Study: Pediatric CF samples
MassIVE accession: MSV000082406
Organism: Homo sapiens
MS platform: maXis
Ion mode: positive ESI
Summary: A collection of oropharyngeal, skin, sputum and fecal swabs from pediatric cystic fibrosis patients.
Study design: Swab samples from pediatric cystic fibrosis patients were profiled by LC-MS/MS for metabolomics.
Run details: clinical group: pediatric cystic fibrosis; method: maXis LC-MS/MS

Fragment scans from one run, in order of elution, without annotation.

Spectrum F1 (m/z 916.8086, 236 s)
87.0597/4  89.0785/27  117.1167/5  131.1017/10  133.1166/100  134.1194/7  175.1404/14  177.1545/64  178.1602/8  219.1774/8  221.1931/18  265.2323/15  283.2484/5  309.2695/8  311.2850/4  353.3099/5  397.3455/8  441.3839/4  485.4219/6  899.7826/28  900.7797/19  916.8076/66

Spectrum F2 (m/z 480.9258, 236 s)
87.0620/14  89.0796/32  107.0733/24  133.0950/9  133.1173/100  140.1017/10  149.0958/9  161.1380/8  177.1341/6  177.1555/45  187.1599/45  215.1291/12  221.1890/13  239.2080/10  270.1611/6  281.2196/19  283.2499/10  295.2313/7  309.2724/7  320.9074/7  353.3065/6  479.3700/11

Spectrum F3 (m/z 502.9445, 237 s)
89.0788/17  90.0830/4  131.1001/7  133.1167/60  134.1191/4  144.1106/3  166.1334/5  177.1549/33  217.1026/3  262.1935/4  283.2503/6  284.2169/4  328.2481/3  458.3540/3  469.3686/30  469.8732/22  470.3755/8  472.3809/9  472.8836/3  480.3636/16  480.8638/12  501.3398/100

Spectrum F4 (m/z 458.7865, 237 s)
89.0548/25  102.0612/8  115.0714/4  131.0667/7  133.0820/100  133.1357/4  134.0850/8  146.0863/5  175.0955/8  177.1100/54  185.0511/4  195.1171/4  219.1185/4  221.1353/18  233.0800/5  241.1124/4  259.0587/4  265.1594/4  283.1720/18  287.1481/4  327.2005/9  457.2241/16

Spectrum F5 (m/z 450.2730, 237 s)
83.0459/7  89.0552/22  102.0616/7  111.0668/8  124.0781/12  133.0824/100  134.0842/9  145.0444/9  164.0983/7  165.0521/11  167.0665/8  177.1085/34  178.1124/10  180.0984/7  222.1138/7  233.0748/11  239.1565/10  243.1207/7  303.0490/10  305.0765/10  423.2025/7  447.2337/8

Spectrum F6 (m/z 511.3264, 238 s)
87.0377/8  89.0557/26  131.0683/9  133.0827/100  134.0857/8  155.1013/6  166.0857/5  168.1035/8  177.1078/69  178.1094/7  181.0458/8  199.1216/10  221.1329/21  222.1412/10  232.1266/5  239.1427/5  243.1446/6  265.1654/11  266.1646/7  283.1714/30  365.1354/6  397.2393/7

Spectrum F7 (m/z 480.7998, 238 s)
87.0391/8  89.0547/44  102.0611/8  107.0433/24  124.0747/8  131.0639/13  133.0626/10  133.0828/100  134.0850/13  146.0885/9  159.0975/7  177.1090/65  178.1129/14  179.1096/8  187.1105/21  221.1349/16  239.1434/10  281.1504/18  283.1759/13  337.1064/8  479.2219/11  479.2538/9

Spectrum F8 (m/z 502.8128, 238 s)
87.0381/7  89.0552/17  124.0731/6  131.0668/9  133.0820/73  134.0851/9  155.0959/6  168.1017/6  177.1088/49  188.0981/9  201.1066/5  221.1351/6  233.0779/6  267.1313/5  291.1170/6  341.1348/8  469.2412/18  469.7477/15  472.2552/9  480.2371/19  480.7393/7  501.2068/100

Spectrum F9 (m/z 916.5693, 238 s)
90.0593/9  131.0644/22  133.0828/100  135.0948/7  175.0999/9  177.1082/37  221.1407/16  239.1420/11  265.1662/19  281.1388/7  309.1851/27  327.1991/8  337.1068/9  353.2113/20  371.2245/10  485.2929/13  509.0923/7  651.6831/9  899.5370/51  900.5436/15  901.5501/13  916.5688/86

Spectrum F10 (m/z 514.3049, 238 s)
89.0537/26  90.0592/8  102.0629/11  133.0818/100  133.1121/7  134.0838/9  144.0724/16  149.0548/12  166.0875/20  175.0925/10  177.1094/86  181.0458/11  188.0983/21  199.1219/7  221.1353/19  232.1212/11  239.1427/7  283.1728/25  284.1733/11  305.1323/8  327.1988/10  375.2059/11

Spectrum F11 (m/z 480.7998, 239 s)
87.0388/7  89.0545/29  89.0820/5  102.0627/7  107.0454/5  124.0759/11  131.0667/9  133.0816/100  134.0878/8  155.0935/8  166.0803/6  175.0915/7  177.1092/53  178.1142/6  199.1235/5  221.1360/21  239.1479/6  265.1625/6  283.1731/26  309.1895/5  353.2153/6  479.2403/5

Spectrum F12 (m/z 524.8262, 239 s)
89.0549/32  131.0664/13  133.0811/100  134.0914/10  164.0985/10  175.0921/19  177.1092/51  181.0464/54  185.0801/18  221.1370/12  233.0699/11  239.1469/19  265.1667/9  283.1711/18  313.1285/10  325.0860/12  491.2563/28  491.7587/16  494.2709/20  502.2510/14  503.2449/9  523.2479/12

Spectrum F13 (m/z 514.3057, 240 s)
89.0546/32  124.0765/7  133.0824/100  134.0849/7  144.0737/5  155.0939/7  166.0846/19  177.1092/61  178.1111/7  188.0995/20  195.1212/5  199.1198/6  219.1161/5  221.1358/27  233.0757/33  239.1451/13  265.1616/5  283.1750/31  303.1074/5  305.0984/5  305.1350/15  419.2171/5

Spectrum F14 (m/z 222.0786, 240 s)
77.0315/3  105.0293/63  119.0292/5  120.0312/4  145.0127/7  147.0464/6  149.0548/21  150.0636/3  163.0202/11  164.0219/3  165.0191/3  165.0618/5  173.0162/5  175.0107/6  181.0310/37  182.0320/9  183.0332/4  199.0426/100  200.0454/18  201.0400/15  207.0427/4  209.0478/6

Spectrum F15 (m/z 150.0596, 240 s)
77.0331/46  105.0289/100  105.0811/2  106.0342/11  134.0893/4  135.0988/5

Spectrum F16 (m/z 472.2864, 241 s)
133.0817/47  149.0568/29  177.1102/10  181.0451/8  200.9740/8  230.0740/15  233.0766/76  238.9936/13  245.1364/11  248.0922/11  259.0747/9  261.1072/100  262.1084/31  263.1251/22  265.0151/20  265.1404/22  283.0229/44  296.0907/12  334.0118/8  355.0918/9  364.1288/11  449.1406/10

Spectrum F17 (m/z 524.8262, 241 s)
89.0548/13  133.0826/24  144.0682/4  149.0557/4  173.0729/3  175.0891/4  177.1105/15  181.0465/100  182.0471/6  185.0787/25  199.0565/6  221.1365/4  283.1724/3  301.1551/3  312.0341/3  313.1437/3  325.0898/9  326.0930/3  330.0468/4  343.0949/7  491.2599/3  494.2640/4

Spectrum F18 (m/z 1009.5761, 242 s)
87.0409/1  89.0549/2  131.0679/1  133.0799/3  134.0840/1  177.1099/3  219.1201/1  221.1374/1  234.0700/1  604.9111/1  988.5963/1  989.6041/1  1004.6207/1  1005.6232/5  1006.6185/3  1007.6240/1  1009.5750/100

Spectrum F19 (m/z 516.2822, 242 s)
89.0555/7  133.0817/15  134.0838/1  144.0742/5  166.0865/2  177.1085/13  188.1001/2  221.1329/4  233.0746/2  239.1450/1  261.1248/1  283.1735/5  284.1748/2  305.1348/6  306.1329/1  307.1468/1  327.1938/1  331.1701/1  513.2726/5  513.7731/8  514.2675/1  516.2809/100

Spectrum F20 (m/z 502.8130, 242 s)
89.0548/12  133.0818/59  155.0957/8  177.1096/36  181.0464/11  199.1235/6  215.0189/13  221.1364/15  233.0752/29  249.0431/13  267.0536/29  283.1810/7  285.0629/64  290.0360/10  295.0454/100  295.1421/6  296.0495/15  313.0568/90  314.0604/7  459.1320/11  500.1951/13  501.2628/8

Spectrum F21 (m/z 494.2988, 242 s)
107.0446/68  133.0596/68  133.0816/34  149.0534/11  177.0872/18  181.0440/19  191.1030/32  215.0195/11  233.0719/11  249.0461/16  267.0501/39  285.0198/13  285.0615/86  297.1471/60  303.0302/100  304.0317/13  305.0256/20  311.0739/13  315.1519/13  388.1089/41  389.1076/12  459.1251/19

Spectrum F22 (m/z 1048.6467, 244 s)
89.0573/13  131.0661/13  133.0825/57  134.0859/10  157.0815/4  175.0963/8  177.1098/49  178.1135/10  219.1134/5  221.1339/8  233.0745/5  239.1526/4  309.1855/7  327.2022/10  337.0996/6  397.2425/8  485.2964/7  617.3735/6  661.4257/5  1031.6091/24  1032.6249/13  1048.6451/100

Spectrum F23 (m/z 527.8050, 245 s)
87.0372/11  89.0548/36  102.0649/9  133.0811/100  144.0691/15  149.0549/11  155.0952/13  175.0928/10  177.1101/55  181.0455/25  210.1116/10  221.1360/16  233.0731/26  284.1445/8  297.1461/13  313.0900/9  317.1314/14  363.1196/8  364.1282/10  422.1755/10  424.2203/9  525.1819/14

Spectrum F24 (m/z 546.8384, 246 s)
89.0546/8  102.0629/2  124.0761/2  131.0662/3  133.0820/34  144.0717/2  175.0945/3  177.1088/23  178.1121/3  221.1362/4  233.0747/11  265.1627/3  283.1723/4  327.2012/2  337.1023/100  338.1062/18  339.1093/4  545.2836/2

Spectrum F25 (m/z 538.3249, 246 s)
87.0396/8  89.0538/20  102.0631/5  124.0770/11  131.0673/4  133.0818/100  134.0849/9  146.0884/9  155.0952/6  175.0927/5  177.1078/38  178.1095/4  195.1214/6  221.1384/5  223.1528/4  239.1466/7  279.1331/7  283.1774/15  297.1465/14  298.1505/5  337.1006/10  535.7815/4

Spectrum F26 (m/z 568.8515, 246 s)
89.0554/22  131.0668/8  133.0817/100  134.0842/5  135.0970/4  155.0951/9  164.0995/5  166.0839/4  175.0928/9  177.1082/74  178.1102/6  199.1218/6  219.1189/5  221.1356/21  239.1472/4  265.1613/11  283.1711/20  284.1736/4  309.1885/9  327.2016/9  353.2116/4  397.2379/4

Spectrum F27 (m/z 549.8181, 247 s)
89.0546/5  133.0816/15  177.1087/8  221.1344/4  233.0753/8  239.1448/2  283.1735/4  337.1023/100  338.1049/26  339.1072/4  393.8707/2

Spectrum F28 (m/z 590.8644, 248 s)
89.0554/27  102.0633/4  117.0856/5  131.0657/5  133.0822/100  134.0850/9  155.0913/7  166.0869/7  175.0937/8  177.1085/65  178.1102/10  188.0996/5  221.1343/19  222.1438/4  279.1508/6  283.1721/10  309.1938/6  327.1956/6  337.1005/13  338.1021/6  353.2169/6  365.1308/6

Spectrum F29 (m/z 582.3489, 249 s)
89.0546/30  102.0623/8  124.0787/8  133.0815/100  144.0727/12  146.0900/13  155.0947/9  166.0869/12  177.1101/81  178.1134/7  188.0999/9  199.1246/8  221.1358/26  239.1449/8  267.1176/7  267.1524/9  283.1718/26  309.1918/7  327.2009/9  337.1018/18  579.3260/6  579.8140/11

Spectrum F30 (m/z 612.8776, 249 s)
87.0411/3  89.0554/36  90.0587/5  102.0615/3  117.0866/7  131.0659/10  133.0818/100  175.0933/6  177.1084/61  178.1113/4  199.1200/6  219.1219/3  221.1331/14  239.1417/4  240.1133/4  265.1628/9  283.1699/6  309.1895/6  353.2153/3  397.2387/4  459.2782/3  579.3170/7
